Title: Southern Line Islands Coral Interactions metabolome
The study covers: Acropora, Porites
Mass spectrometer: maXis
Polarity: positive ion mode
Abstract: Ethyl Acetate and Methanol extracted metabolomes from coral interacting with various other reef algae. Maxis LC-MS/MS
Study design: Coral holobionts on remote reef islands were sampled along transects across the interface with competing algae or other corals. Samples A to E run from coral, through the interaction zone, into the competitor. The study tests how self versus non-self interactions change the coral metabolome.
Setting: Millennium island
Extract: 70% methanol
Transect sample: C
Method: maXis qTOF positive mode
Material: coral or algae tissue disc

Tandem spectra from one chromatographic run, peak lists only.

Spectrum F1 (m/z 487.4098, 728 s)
```text
111.082[16%],
123.115[16%],
149.135[16%],
175.072[16%],
197.078[16%],
213.009[19%],
216.916[26%],
226.957[24%],
249.138[19%],
261.105[17%],
275.160[18%],
285.165[17%],
323.051[17%],
345.167[29%],
351.203[16%],
403.321[25%],
431.242[30%],
431.366[16%],
433.330[18%],
439.765[19%],
485.389[22%],
487.415[100%]
```

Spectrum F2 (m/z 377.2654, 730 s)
```text
123.122[37%],
173.095[31%],
181.077[31%],
207.133[89%],
221.078[31%],
236.044[31%],
249.107[33%],
251.121[35%],
264.148[35%],
289.100[36%],
304.178[38%],
307.066[35%],
317.205[36%],
319.138[31%],
319.182[33%],
333.163[33%],
334.246[38%],
335.897[32%],
359.248[53%],
375.173[36%],
375.213[51%],
375.245[100%]
```

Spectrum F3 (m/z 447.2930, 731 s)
```text
155.028[7%],
175.039[7%],
175.966[7%],
177.013[6%],
178.984[15%],
190.982[6%],
226.950[6%],
237.102[6%],
307.150[6%],
327.187[7%],
334.214[6%],
347.174[6%],
350.262[7%],
371.217[7%],
389.232[9%],
392.268[6%],
399.234[7%],
402.257[7%],
445.241[19%],
445.278[16%],
445.357[21%],
447.293[100%]
```

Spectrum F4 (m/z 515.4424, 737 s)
```text
111.042[44%],
121.061[62%],
133.086[42%],
145.070[50%],
158.964[43%],
175.951[65%],
177.053[44%],
193.084[62%],
215.114[42%],
235.110[41%],
325.136[43%],
353.218[42%],
365.152[44%],
392.209[42%],
429.379[100%],
454.383[43%],
457.266[66%],
474.458[59%],
502.526[55%],
512.403[50%],
513.389[59%],
513.428[53%]
```

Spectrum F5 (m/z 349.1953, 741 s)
```text
123.039[51%],
138.089[69%],
139.118[64%],
183.121[47%],
191.064[43%],
205.042[46%],
217.113[42%],
233.156[46%],
235.129[64%],
249.110[57%],
273.141[37%],
276.166[46%],
279.127[53%],
285.070[48%],
290.181[39%],
291.161[64%],
293.203[52%],
316.095[48%],
331.233[59%],
333.167[57%],
347.208[100%],
347.259[43%]
```

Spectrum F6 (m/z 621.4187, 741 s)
```text
97.065[14%],
200.964[14%],
218.090[12%],
223.131[12%],
226.948[15%],
282.315[31%],
284.322[13%],
307.189[12%],
355.178[12%],
401.351[14%],
405.280[12%],
419.209[14%],
422.226[12%],
449.320[12%],
488.408[12%],
520.585[63%],
521.399[13%],
619.350[21%],
619.395[21%],
619.436[21%],
619.509[17%],
621.420[100%]
```

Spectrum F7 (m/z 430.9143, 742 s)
```text
158.963[100%],
161.054[25%],
164.924[23%],
175.190[24%],
179.068[42%],
221.865[24%],
226.950[36%],
231.088[25%],
234.028[26%],
245.077[24%],
291.239[31%],
295.196[24%],
300.206[26%],
301.138[26%],
314.021[30%],
345.288[24%],
347.210[25%],
361.270[37%],
373.230[46%],
429.212[36%],
429.257[24%],
429.297[42%]
```

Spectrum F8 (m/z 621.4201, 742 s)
```text
133.085[12%],
135.021[12%],
185.070[11%],
226.954[13%],
270.318[11%],
282.308[15%],
283.265[12%],
291.192[12%],
297.124[11%],
307.225[12%],
309.165[12%],
355.207[12%],
361.143[12%],
492.250[11%],
520.583[28%],
535.277[12%],
608.907[12%],
618.343[14%],
619.394[30%],
619.437[21%],
619.536[13%],
621.418[100%]
```

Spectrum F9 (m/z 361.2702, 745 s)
```text
113.054[31%],
121.096[32%],
124.122[29%],
139.073[27%],
158.963[100%],
173.128[33%],
219.125[32%],
225.105[28%],
225.783[30%],
226.961[46%],
229.142[28%],
233.149[26%],
251.035[28%],
271.128[31%],
290.106[26%],
294.164[32%],
303.130[26%],
305.150[32%],
305.226[27%],
313.191[27%],
315.150[36%],
359.204[46%]
```

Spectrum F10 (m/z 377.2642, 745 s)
```text
123.038[30%],
158.965[31%],
163.112[56%],
165.090[59%],
173.960[32%],
175.072[31%],
178.119[31%],
205.081[35%],
212.122[29%],
221.812[32%],
231.144[35%],
235.134[39%],
236.127[30%],
259.118[34%],
315.182[29%],
319.182[53%],
332.265[31%],
333.255[32%],
342.416[32%],
375.239[100%],
375.312[43%],
377.260[80%]
```

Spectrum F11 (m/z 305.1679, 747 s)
```text
131.009[58%],
155.071[92%],
163.977[90%],
173.097[71%],
179.065[65%],
179.108[81%],
191.099[58%],
194.090[12%],
203.070[38%],
213.237[54%],
217.038[62%],
235.125[96%],
237.787[29%],
239.124[73%],
247.134[98%],
303.144[100%],
303.181[75%],
303.217[23%]
```

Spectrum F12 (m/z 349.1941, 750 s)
```text
125.106[44%],
133.099[43%],
139.070[32%],
140.138[32%],
147.107[50%],
148.047[32%],
191.066[41%],
201.115[42%],
205.080[43%],
225.108[35%],
231.992[36%],
244.130[39%],
261.105[35%],
263.164[36%],
288.128[34%],
291.119[43%],
291.159[68%],
331.177[100%],
333.208[36%],
347.184[96%],
347.213[33%],
347.246[48%]
```

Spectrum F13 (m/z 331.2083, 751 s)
```text
92.058[9%],
101.095[10%],
110.111[11%],
111.078[9%],
121.057[9%],
161.054[7%],
183.066[10%],
195.093[8%],
229.121[8%],
240.265[9%],
249.159[11%],
263.132[8%],
271.095[9%],
271.193[8%],
275.124[10%],
276.059[14%],
302.157[11%],
313.171[8%],
315.147[7%],
316.877[10%],
329.196[8%],
331.208[100%]
```

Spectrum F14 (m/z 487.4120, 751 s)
```text
63.984[29%],
108.055[27%],
136.124[30%],
158.961[100%],
175.072[42%],
193.085[43%],
205.149[29%],
208.136[27%],
226.949[36%],
263.161[27%],
275.150[27%],
277.181[30%],
283.081[29%],
361.175[31%],
375.327[31%],
393.060[32%],
401.166[29%],
401.336[32%],
431.353[27%],
485.265[37%],
485.314[39%],
485.380[39%]
```

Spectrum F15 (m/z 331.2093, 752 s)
```text
107.085[10%],
109.105[8%],
179.177[8%],
189.872[10%],
191.069[10%],
198.124[11%],
220.063[9%],
231.072[9%],
244.130[3%],
264.131[10%],
273.147[12%],
275.128[11%],
299.172[6%],
329.149[8%],
329.189[6%],
331.206[100%]
```

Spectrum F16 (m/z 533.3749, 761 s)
```text
123.036[34%],
207.098[27%],
221.081[28%],
226.950[33%],
235.132[26%],
247.130[46%],
289.144[38%],
303.148[28%],
335.184[29%],
445.368[67%],
447.364[34%],
495.265[38%],
499.288[31%],
529.442[28%],
530.303[27%],
530.374[33%],
530.466[39%],
531.270[36%],
531.351[97%],
531.364[82%],
531.398[67%],
531.437[100%]
```

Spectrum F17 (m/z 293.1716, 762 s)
```text
72.064[37%],
84.012[42%],
91.058[40%],
122.095[54%],
123.038[43%],
125.055[43%],
139.068[54%],
141.144[33%],
142.124[100%],
153.862[49%],
155.069[49%],
203.060[52%],
256.055[32%],
262.126[48%],
273.121[52%],
291.178[37%],
293.172[36%]
```

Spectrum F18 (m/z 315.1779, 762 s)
```text
111.076[49%],
116.071[47%],
117.057[40%],
121.055[38%],
123.078[41%],
137.062[48%],
142.081[43%],
201.085[19%],
204.133[34%],
206.131[48%],
217.103[27%],
218.181[30%],
243.053[45%],
252.229[6%],
256.161[45%],
257.076[39%],
299.128[35%],
299.193[49%],
315.177[100%]
```

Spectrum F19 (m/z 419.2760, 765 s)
```text
123.041[17%],
201.065[10%],
207.141[8%],
236.133[9%],
251.121[16%],
263.156[10%],
299.165[9%],
301.138[9%],
303.154[9%],
317.164[11%],
327.692[8%],
331.264[14%],
332.280[11%],
333.204[13%],
333.239[9%],
352.298[9%],
361.239[15%],
417.148[9%],
417.218[23%],
417.255[12%],
417.367[15%],
419.273[100%]
```

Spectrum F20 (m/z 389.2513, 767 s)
```text
105.070[4%],
107.009[5%],
120.987[4%],
133.033[5%],
149.050[4%],
163.113[5%],
188.979[6%],
219.097[7%],
219.134[4%],
221.076[4%],
253.115[6%],
277.108[5%],
303.227[4%],
319.266[5%],
329.207[5%],
331.251[5%],
333.202[4%],
342.103[4%],
345.199[4%],
360.753[5%],
387.240[10%],
389.249[100%]
```

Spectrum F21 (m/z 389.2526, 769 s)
```text
105.062[5%],
109.100[4%],
111.082[5%],
134.038[4%],
165.088[4%],
181.082[4%],
187.036[4%],
207.135[5%],
253.099[5%],
255.072[4%],
271.085[4%],
275.124[4%],
287.151[4%],
287.174[4%],
291.137[4%],
299.069[4%],
321.169[4%],
323.190[10%],
333.166[5%],
334.253[4%],
387.233[13%],
389.249[100%]
```

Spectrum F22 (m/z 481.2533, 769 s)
```text
113.063[33%],
123.042[30%],
123.084[42%],
124.084[32%],
179.103[38%],
183.053[33%],
183.948[42%],
193.076[31%],
213.192[35%],
229.200[32%],
237.114[36%],
237.144[34%],
279.154[35%],
311.181[31%],
329.167[35%],
351.182[47%],
352.177[48%],
353.128[32%],
407.313[31%],
478.748[39%],
479.278[83%],
481.258[100%]
```

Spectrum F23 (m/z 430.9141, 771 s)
```text
83.919[21%],
90.975[44%],
121.061[20%],
158.962[97%],
207.090[23%],
221.113[21%],
226.952[100%],
227.027[21%],
233.107[20%],
259.148[21%],
289.251[24%],
311.292[36%],
319.190[48%],
371.128[27%],
371.222[26%],
373.240[24%],
387.219[26%],
387.246[24%],
387.289[27%],
388.206[20%],
429.234[49%],
429.299[34%]
```

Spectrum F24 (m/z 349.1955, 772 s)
```text
109.101[85%],
121.059[81%],
122.033[60%],
123.036[71%],
125.020[66%],
132.996[100%],
165.055[72%],
195.063[93%],
222.120[78%],
224.088[69%],
231.220[62%],
235.095[85%],
237.147[67%],
252.122[62%],
259.125[60%],
262.217[74%],
263.168[69%],
275.115[64%],
291.117[79%],
293.126[74%],
333.166[78%],
347.203[62%]
```

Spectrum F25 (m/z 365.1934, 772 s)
```text
109.103[40%],
118.905[44%],
121.103[46%],
123.040[37%],
123.118[38%],
127.111[47%],
158.963[94%],
178.991[50%],
191.067[41%],
193.081[36%],
223.091[36%],
226.955[36%],
235.124[43%],
251.093[36%],
251.119[33%],
263.120[34%],
291.161[36%],
319.223[36%],
321.204[37%],
347.181[48%],
363.176[91%],
363.218[100%]
```

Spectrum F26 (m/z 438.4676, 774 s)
```text
121.061[5%],
121.849[5%],
147.115[5%],
151.144[5%],
158.148[6%],
166.054[6%],
168.964[6%],
181.080[5%],
186.183[61%],
187.185[9%],
193.082[6%],
193.150[6%],
200.198[8%],
209.089[6%],
214.215[15%],
215.225[8%],
242.248[18%],
249.113[6%],
279.127[6%],
284.292[5%],
339.169[6%],
438.467[100%]
```

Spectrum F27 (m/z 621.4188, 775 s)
```text
137.053[19%],
158.959[23%],
193.194[17%],
200.944[19%],
216.919[24%],
226.951[35%],
235.138[17%],
254.285[39%],
279.195[17%],
282.315[40%],
349.231[19%],
353.203[20%],
360.947[17%],
488.399[17%],
510.566[19%],
511.552[18%],
520.579[52%],
521.561[17%],
619.361[22%],
619.406[34%],
619.466[18%],
621.416[100%]
```

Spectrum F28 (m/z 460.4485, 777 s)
```text
123.080[30%],
124.044[30%],
158.960[36%],
179.106[28%],
195.095[29%],
196.969[29%],
222.132[29%],
301.174[32%],
307.163[34%],
314.197[31%],
323.190[33%],
324.196[31%],
327.195[32%],
361.082[32%],
371.243[47%],
387.207[33%],
401.370[31%],
435.284[33%],
443.344[100%],
445.211[30%],
458.299[38%],
458.411[37%]
```

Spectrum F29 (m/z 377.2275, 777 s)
```text
109.065[42%],
120.086[30%],
123.040[29%],
167.106[35%],
179.068[31%],
193.097[33%],
208.136[28%],
209.076[37%],
213.238[28%],
216.072[34%],
219.131[35%],
245.070[31%],
246.140[31%],
249.185[28%],
275.098[28%],
319.109[28%],
319.165[31%],
319.210[31%],
359.046[34%],
372.905[28%],
375.238[100%],
377.226[61%]
```

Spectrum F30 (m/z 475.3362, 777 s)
```text
58.025[32%],
103.040[31%],
125.104[29%],
159.135[29%],
171.063[36%],
235.131[39%],
262.155[33%],
277.153[36%],
317.128[29%],
333.129[37%],
343.223[71%],
386.208[32%],
401.294[31%],
415.269[54%],
433.223[31%],
434.043[31%],
472.337[32%],
473.244[30%],
473.284[49%],
473.323[71%],
473.331[45%],
473.394[100%]
```

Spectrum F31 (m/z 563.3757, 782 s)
```text
132.167[8%],
158.962[20%],
180.170[8%],
226.950[100%],
282.310[21%],
284.293[27%],
285.290[12%],
289.213[8%],
291.131[8%],
415.363[8%],
491.386[12%],
502.406[8%],
510.566[12%],
520.382[8%],
520.590[31%],
521.580[10%],
521.645[8%],
532.372[10%],
560.436[10%],
561.353[24%],
561.413[16%],
563.378[77%]
```

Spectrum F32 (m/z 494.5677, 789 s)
```text
124.051[7%],
158.962[27%],
168.034[6%],
177.127[6%],
216.925[11%],
226.950[80%],
249.173[6%],
294.930[10%],
307.220[6%],
359.217[8%],
362.922[13%],
363.143[8%],
365.156[7%],
365.183[7%],
408.784[6%],
425.372[7%],
430.234[7%],
430.911[9%],
463.722[7%],
479.450[6%],
491.282[10%],
494.565[100%]
```

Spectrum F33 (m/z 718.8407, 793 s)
```text
175.128[42%],
188.069[42%],
220.109[61%],
226.952[75%],
242.924[90%],
246.141[48%],
308.894[45%],
347.182[44%],
362.923[100%],
378.902[61%],
380.890[63%],
399.237[42%],
422.251[44%],
444.858[47%],
446.888[93%],
447.277[56%],
447.327[53%],
447.890[72%],
449.278[42%],
634.871[43%],
683.920[43%],
716.460[52%]
```

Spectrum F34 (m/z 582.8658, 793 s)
```text
124.045[16%],
151.145[12%],
174.872[12%],
176.933[16%],
177.127[13%],
199.033[14%],
205.082[12%],
226.952[20%],
227.961[12%],
242.922[100%],
263.964[14%],
264.935[13%],
265.846[13%],
298.915[14%],
315.190[12%],
325.058[13%],
355.170[12%],
395.152[12%],
430.730[13%],
482.310[12%],
579.362[12%],
580.373[13%]
```

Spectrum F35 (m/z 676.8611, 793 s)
```text
117.092[26%],
180.085[26%],
221.120[21%],
222.973[23%],
226.952[100%],
233.182[23%],
242.923[43%],
259.886[28%],
340.825[22%],
347.115[23%],
364.066[28%],
394.887[27%],
408.921[26%],
466.866[22%],
503.411[26%],
611.195[28%],
613.663[30%],
631.200[21%],
635.849[22%],
673.462[27%],
673.638[21%],
675.284[22%]
```

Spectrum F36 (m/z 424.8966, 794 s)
```text
121.066[16%],
123.113[18%],
137.020[17%],
139.012[21%],
152.083[19%],
168.042[18%],
198.940[17%],
204.899[18%],
220.933[100%],
237.071[20%],
253.141[20%],
260.907[16%],
269.061[19%],
269.117[16%],
297.087[21%],
301.052[17%],
304.908[17%],
309.170[16%],
339.976[22%],
367.167[22%],
380.862[16%],
423.278[18%]
```

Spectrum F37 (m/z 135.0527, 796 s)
```text
75.040[34%],
106.072[37%],
106.140[13%],
108.082[41%],
120.079[75%],
121.087[100%],
122.088[39%],
128.964[27%]
```

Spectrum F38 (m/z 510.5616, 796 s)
```text
113.063[9%],
215.906[9%],
224.234[7%],
227.206[8%],
232.923[8%],
239.113[8%],
253.103[8%],
254.280[19%],
255.275[8%],
282.310[7%],
366.412[8%],
379.848[9%],
391.220[8%],
411.247[8%],
426.810[15%],
475.947[8%],
492.540[19%],
494.562[8%],
507.336[9%],
507.347[11%],
508.338[9%],
510.558[100%]
```

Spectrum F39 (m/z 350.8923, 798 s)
```text
141.014[47%],
169.086[48%],
179.103[48%],
187.071[52%],
198.944[48%],
209.073[48%],
214.912[100%],
219.105[60%],
220.876[48%],
232.928[85%],
236.911[47%],
250.932[90%],
261.901[51%],
266.072[49%],
277.182[47%],
284.906[64%],
285.117[49%],
310.136[52%],
315.928[69%],
338.908[54%],
342.221[60%],
349.180[64%]
```

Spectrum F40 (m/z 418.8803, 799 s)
```text
128.888[44%],
170.926[42%],
179.906[42%],
214.921[100%],
228.096[46%],
238.916[53%],
268.960[43%],
273.882[46%],
287.242[50%],
291.134[41%],
307.123[42%],
312.862[43%],
316.392[54%],
326.832[50%],
334.246[44%],
353.866[45%],
356.108[41%],
358.791[42%],
363.667[48%],
367.869[47%],
417.255[54%],
417.297[44%]
```

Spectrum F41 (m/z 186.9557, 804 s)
```text
97.973[35%],
98.961[100%],
98.976[35%],
99.964[28%],
103.953[27%],
114.954[34%],
115.940[50%],
116.972[46%],
118.965[41%],
120.943[33%],
124.005[30%],
124.953[39%],
126.966[69%],
128.957[35%],
130.956[35%],
138.965[36%],
139.985[29%],
151.054[37%],
158.927[31%],
158.952[27%],
160.903[27%],
180.919[36%]
```

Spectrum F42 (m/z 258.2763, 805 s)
```text
111.082[29%],
123.118[28%],
125.000[27%],
132.900[31%],
134.063[28%],
136.920[100%],
150.958[32%],
154.935[42%],
161.955[31%],
166.922[44%],
179.106[31%],
182.013[39%],
184.946[29%],
198.912[31%],
199.213[31%],
200.930[44%],
209.114[37%],
210.025[27%],
213.026[30%],
213.070[40%],
239.021[30%],
239.048[28%]
```

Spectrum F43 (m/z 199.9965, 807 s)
```text
103.955[37%],
106.993[84%],
114.961[38%],
120.947[31%],
121.022[37%],
122.948[100%],
128.951[26%],
131.089[32%],
133.106[24%],
134.947[24%],
138.956[30%],
140.955[22%],
141.958[28%],
142.961[28%],
145.997[24%],
156.973[35%],
157.975[23%],
158.968[32%],
169.920[28%],
171.032[28%],
174.980[29%],
175.977[21%]
```

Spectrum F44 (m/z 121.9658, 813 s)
```text
75.037[100%],
105.066[98%],
107.079[78%]
```

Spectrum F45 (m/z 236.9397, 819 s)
```text
102.012[38%],
109.030[55%],
113.960[43%],
115.963[42%],
128.949[44%],
134.938[59%],
150.963[35%],
161.950[40%],
168.923[40%],
168.972[39%],
170.009[39%],
177.910[38%],
178.925[43%],
183.912[100%],
184.967[47%],
191.020[36%],
193.916[53%],
194.952[46%],
198.926[47%],
204.944[41%],
205.908[42%],
235.122[36%]
```

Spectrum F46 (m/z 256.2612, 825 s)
```text
64.922[31%],
81.886[34%],
113.016[36%],
122.068[30%],
125.942[29%],
126.965[30%],
136.975[34%],
143.089[32%],
149.906[28%],
168.858[35%],
168.921[40%],
174.880[34%],
174.982[31%],
177.906[32%],
183.904[30%],
198.928[100%],
199.916[34%],
200.927[41%],
217.940[30%],
234.937[33%],
252.960[28%],
253.948[32%]
```

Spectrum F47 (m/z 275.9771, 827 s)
```text
113.963[40%],
114.967[35%],
138.972[46%],
142.013[45%],
142.124[33%],
159.950[40%],
164.924[53%],
165.901[31%],
167.916[32%],
168.923[30%],
173.852[37%],
174.861[33%],
185.011[38%],
185.932[35%],
198.921[36%],
211.947[46%],
217.943[30%],
231.084[37%],
234.952[100%],
236.902[32%],
248.931[31%],
252.960[40%]
```

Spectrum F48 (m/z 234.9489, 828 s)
```text
113.964[49%],
126.970[59%],
140.023[48%],
140.952[47%],
148.116[55%],
154.928[50%],
157.945[66%],
158.895[46%],
161.960[62%],
170.016[100%],
172.959[53%],
176.955[49%],
183.926[54%],
184.970[78%],
188.077[46%],
190.913[47%],
197.019[51%],
198.926[53%],
201.930[47%],
203.875[60%],
210.951[47%],
218.890[63%]
```

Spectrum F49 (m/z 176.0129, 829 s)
```text
98.936[52%],
116.928[65%],
134.073[89%],
138.909[94%],
138.950[69%],
156.966[52%],
156.984[33%],
161.965[100%]
```

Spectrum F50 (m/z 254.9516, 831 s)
```text
110.105[43%],
138.956[36%],
145.027[36%],
148.926[47%],
159.990[35%],
164.927[36%],
165.896[36%],
167.975[56%],
168.920[36%],
172.987[35%],
183.911[35%],
184.916[43%],
185.968[29%],
192.950[40%],
198.930[98%],
199.932[46%],
200.924[37%],
203.943[37%],
213.922[74%],
216.942[35%],
230.921[38%],
234.941[100%]
```

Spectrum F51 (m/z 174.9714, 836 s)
```text
60.992[19%],
90.910[29%],
109.103[29%],
116.975[35%],
118.968[35%],
120.947[83%],
133.930[38%],
134.938[49%],
138.953[100%],
139.954[38%],
142.013[5%],
150.953[13%],
150.978[11%],
156.941[33%],
156.960[32%],
167.181[8%],
174.971[67%]
```

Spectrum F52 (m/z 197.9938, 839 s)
```text
105.070[28%],
106.992[20%],
108.947[25%],
116.977[23%],
120.957[33%],
122.956[22%],
125.864[10%],
128.946[14%],
138.960[100%],
140.960[38%],
142.946[24%],
150.096[26%],
152.999[26%],
156.962[81%],
157.036[8%],
158.970[15%],
159.030[6%],
174.979[92%],
175.027[22%],
175.969[20%],
182.846[5%]
```

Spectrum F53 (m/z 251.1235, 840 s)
```text
116.928[55%],
131.000[44%],
140.962[38%],
156.981[47%],
158.972[48%],
167.918[47%],
174.985[58%],
176.910[48%],
177.912[37%],
180.911[41%],
185.927[57%],
186.082[49%],
189.973[47%],
194.951[42%],
198.933[48%],
204.893[58%],
209.928[53%],
211.058[53%],
212.918[48%],
216.929[40%],
220.870[36%],
234.951[100%]
```
